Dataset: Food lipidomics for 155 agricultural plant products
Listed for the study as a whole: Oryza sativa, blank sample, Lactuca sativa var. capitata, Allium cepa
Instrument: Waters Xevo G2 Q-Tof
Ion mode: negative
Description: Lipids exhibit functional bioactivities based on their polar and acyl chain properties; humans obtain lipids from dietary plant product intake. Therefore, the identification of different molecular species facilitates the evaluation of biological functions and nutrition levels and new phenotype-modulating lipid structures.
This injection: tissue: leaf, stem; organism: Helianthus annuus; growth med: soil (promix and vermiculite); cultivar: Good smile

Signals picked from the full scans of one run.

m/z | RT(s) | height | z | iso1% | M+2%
758.464 | 667 | 2.0e2 | - | - | -
754.425 | 667 | 1.6e2 | - | - | -
937.535 | 667 | 5.0e2 | 1 | 50 | -
318.719 | 667 | 1.5e2 | - | - | -
672.477 | 668 | 6.4e2 | - | - | -
158.976 | 668 | 6.7e2 | - | - | -
322.717 | 668 | 3.0e2 | - | - | -
159.979 | 668 | 2.3e2 | - | - | -
106.040 | 668 | 1.8e2 | - | - | -
699.502 | 668 | 2.2e2 | - | - | -
789.398 | 668 | 1.5e2 | - | - | -
377.276 | 668 | 2.2e2 | - | - | -
187.943 | 668 | 2.0e2 | - | - | -
110.042 | 668 | 1.5e2 | - | - | -
735.466 | 669 | 2.2e2 | - | - | -
693.446 | 669 | 7.1e2 | - | - | -
939.540 | 669 | 1.7e2 | - | - | -
753.418 | 669 | 1.5e2 | - | - | -
691.448 | 669 | 3.5e2 | - | - | -
123.054 | 669 | 2.7e2 | - | - | -
754.426 | 669 | 1.5e2 | - | - | -
144.884 | 670 | 2.5e2 | - | - | -
107.026 | 670 | 1.7e2 | - | - | -
138.019 | 670 | 2.7e2 | - | - | -
142.886 | 671 | 4.0e2 | - | - | -
670.452 | 671 | 2.8e2 | - | - | -
771.392 | 671 | 2.7e2 | - | - | -
113.000 | 671 | 1.5e2 | - | - | -
673.489 | 671 | 3.5e2 | - | - | -
693.454 | 671 | 7.4e2 | - | - | -
139.011 | 671 | 2.7e2 | - | - | -
106.041 | 671 | 2.1e2 | - | - | -
692.438 | 672 | 1.5e2 | - | - | -
673.468 | 672 | 6.3e2 | - | - | -
197.809 | 673 | 2.0e2 | - | - | -
758.445 | 673 | 1.9e2 | - | - | -
756.451 | 673 | 2.9e2 | - | - | -
110.040 | 673 | 1.9e2 | - | - | -
769.427 | 673 | 1.6e2 | - | - | -
952.520 | 673 | 3.3e2 | - | - | -
697.481 | 674 | 3.6e2 | 1 | 46 | -
187.943 | 674 | 2.3e2 | - | - | -
101.933 | 674 | 1.7e2 | - | - | -
123.057 | 675 | 2.2e2 | - | - | -
758.467 | 675 | 1.7e2 | - | - | -
139.006 | 675 | 1.6e2 | - | - | -
195.809 | 675 | 2.2e2 | - | - | -
692.450 | 675 | 3.7e2 | - | - | -
123.052 | 675 | 1.8e2 | - | - | -
939.552 | 675 | 1.6e2 | - | - | -
734.468 | 676 | 1.9e2 | - | - | -
696.465 | 676 | 4.0e2 | - | - | -
672.473 | 676 | 5.6e2 | - | - | -
694.461 | 676 | 3.8e2 | - | - | -
110.035 | 676 | 1.7e2 | - | - | -
199.808 | 676 | 1.6e2 | - | - | -
756.432 | 677 | 2.9e2 | - | - | -
763.454 | 677 | 1.9e2 | - | - | -
696.479 | 678 | 6.6e2 | - | - | -
197.809 | 678 | 3.4e2 | - | - | -
120.056 | 678 | 1.7e2 | - | - | -
137.041 | 678 | 4.2e2 | - | - | -
937.545 | 678 | 2.3e2 | - | - | -
148.052 | 679 | 5.1e2 | - | - | -
673.469 | 679 | 2.2e2 | - | - | -
672.476 | 679 | 4.4e2 | - | - | -
691.439 | 679 | 3.4e2 | - | - | -
670.466 | 679 | 2.8e2 | - | - | -
101.935 | 679 | 2.2e2 | - | - | -
324.719 | 679 | 1.5e2 | - | - | -
698.478 | 679 | 2.4e2 | - | - | -
134.037 | 679 | 1.8e2 | - | - | -
756.444 | 679 | 1.4e2 | - | - | -
952.515 | 680 | 2.9e2 | - | - | -
142.882 | 680 | 2.9e2 | - | - | -
146.878 | 680 | 2.0e2 | - | - | -
180.842 | 680 | 6.0e2 | - | - | -
219.851 | 680 | 2.1e2 | - | - | -
692.440 | 680 | 1.6e2 | - | - | -
127.052 | 680 | 1.7e2 | - | - | -
485.273 | 681 | 1.9e2 | - | - | -
734.456 | 681 | 1.8e2 | - | - | -
939.543 | 681 | 2.1e2 | - | - | -
951.517 | 681 | 2.0e2 | - | - | -
756.454 | 682 | 2.9e2 | - | - | -
245.950 | 682 | 2.0e2 | - | - | -
133.042 | 683 | 1.5e2 | - | - | -
144.881 | 683 | 3.4e2 | - | - | -
134.036 | 683 | 1.7e2 | - | - | -
151.052 | 683 | 1.6e2 | - | - | -
754.425 | 684 | 1.9e2 | - | - | -
106.041 | 684 | 1.7e2 | - | - | -
670.454 | 684 | 3.1e2 | - | - | -
322.715 | 684 | 2.2e2 | - | - | -
697.484 | 684 | 5.6e2 | - | - | -
148.053 | 684 | 3.0e2 | - | - | -
142.881 | 685 | 2.7e2 | - | - | -
734.468 | 685 | 1.8e2 | - | - | -
122.033 | 685 | 1.5e2 | - | - | -
124.049 | 685 | 1.7e2 | - | - | -
101.934 | 685 | 2.5e2 | - | - | -
137.036 | 685 | 2.4e2 | - | - | -
696.468 | 685 | 6.1e2 | - | - | -
144.883 | 686 | 4.6e2 | - | - | -
739.448 | 686 | 2.7e2 | - | - | -
150.069 | 686 | 1.5e2 | - | - | -
320.717 | 686 | 4.0e2 | - | - | -
938.527 | 686 | 3.4e2 | - | - | -
756.446 | 687 | 3.1e2 | - | - | -
124.052 | 687 | 1.7e2 | - | - | -
697.489 | 687 | 3.1e2 | - | - | -
694.464 | 687 | 5.0e2 | - | - | -
692.449 | 688 | 1.5e2 | - | - | -
136.051 | 688 | 2.4e2 | - | - | -
694.447 | 688 | 4.1e2 | - | - | -
691.432 | 688 | 3.0e2 | - | - | -
124.049 | 688 | 2.4e2 | - | - | -
159.978 | 688 | 1.6e2 | - | - | -
697.485 | 689 | 4.4e2 | - | - | -
696.473 | 689 | 6.4e2 | - | - | -
197.809 | 689 | 3.5e2 | - | - | -
951.510 | 689 | 3.1e2 | - | - | -
106.041 | 689 | 1.5e2 | - | - | -
672.466 | 689 | 6.5e2 | 1 | 66 | -
123.057 | 690 | 2.4e2 | - | - | -
694.459 | 690 | 4.7e2 | - | - | -
139.008 | 690 | 2.0e2 | - | - | -
670.444 | 690 | 2.3e2 | - | - | -
187.946 | 690 | 3.1e2 | - | - | -
698.487 | 691 | 2.5e2 | - | - | -
758.469 | 691 | 1.8e2 | - | - | -
669.455 | 691 | 6.8e2 | - | - | -
938.533 | 691 | 2.2e2 | - | - | -
180.842 | 691 | 6.6e2 | - | - | -
139.010 | 691 | 1.6e2 | - | - | -
697.477 | 692 | 2.9e2 | - | - | -
130.039 | 692 | 2.5e2 | - | - | -
693.459 | 692 | 6.1e2 | - | - | -
670.455 | 692 | 2.5e2 | - | - | -
672.482 | 693 | 5.8e2 | 1 | 55 | -
938.536 | 693 | 2.2e2 | - | - | -
694.459 | 693 | 3.3e2 | - | - | -
142.884 | 693 | 4.7e2 | - | - | -
146.966 | 694 | 1.5e2 | - | - | -
123.055 | 694 | 2.1e2 | - | - | -
106.040 | 695 | 1.6e2 | - | - | -
139.009 | 695 | 1.8e2 | - | - | -
134.033 | 695 | 5.2e2 | - | - | -
756.449 | 695 | 1.5e2 | - | - | -
136.051 | 696 | 5.9e2 | - | - | -
148.052 | 696 | 1.9e2 | - | - | -
111.020 | 696 | 1.6e2 | - | - | -
937.539 | 696 | 3.5e2 | - | - | -
734.471 | 696 | 2.4e2 | - | - | -
732.448 | 696 | 1.6e2 | - | - | -
757.452 | 697 | 2.0e2 | - | - | -
322.718 | 697 | 3.3e2 | - | - | -
187.943 | 697 | 2.0e2 | - | - | -
195.811 | 697 | 1.6e2 | - | - | -
137.038 | 698 | 2.4e2 | - | - | -
691.434 | 698 | 4.8e2 | - | - | -
697.474 | 698 | 4.1e2 | 1 | 71 | -
670.454 | 698 | 3.1e2 | - | - | -
951.517 | 698 | 2.0e2 | - | - | -
697.488 | 699 | 3.1e2 | - | - | -
144.889 | 699 | 1.5e2 | - | - | -
322.721 | 699 | 3.1e2 | - | - | -
699.497 | 699 | 2.7e2 | - | - | -
123.057 | 699 | 2.3e2 | - | - | -
137.039 | 700 | 3.3e2 | - | - | -
134.036 | 700 | 1.5e2 | - | - | -
734.459 | 700 | 2.0e2 | - | - | -
106.043 | 700 | 1.8e2 | - | - | -
106.039 | 701 | 1.7e2 | - | - | -
672.467 | 701 | 5.9e2 | 1 | 51 | -
694.452 | 701 | 3.7e2 | - | - | -
938.533 | 701 | 1.6e2 | - | - | -
137.036 | 701 | 1.5e2 | - | - | -
197.806 | 702 | 2.1e2 | - | - | -
137.010 | 702 | 1.9e2 | - | - | -
144.880 | 702 | 3.3e2 | - | - | -
157.930 | 702 | 1.7e2 | - | - | -
691.442 | 702 | 2.3e2 | - | - | -
159.974 | 702 | 1.9e2 | - | - | -
286.755 | 702 | 3.6e2 | - | - | -
187.945 | 702 | 2.1e2 | - | - | -
485.284 | 702 | 1.7e2 | - | - | -
106.042 | 703 | 3.3e2 | - | - | -
698.489 | 704 | 1.7e2 | - | - | -
672.461 | 704 | 5.9e2 | - | - | -
322.713 | 704 | 2.6e2 | - | - | -
142.880 | 704 | 2.2e2 | - | - | -
696.478 | 704 | 4.9e2 | - | - | -
937.536 | 704 | 2.4e2 | - | - | -
870.614 | 704 | 2.5e2 | - | - | -
320.718 | 705 | 4.3e2 | - | - | -
699.494 | 705 | 3.6e2 | - | - | -
691.431 | 705 | 5.0e2 | - | - | -
756.444 | 705 | 2.8e2 | - | - | -
937.515 | 705 | 2.1e2 | - | - | -
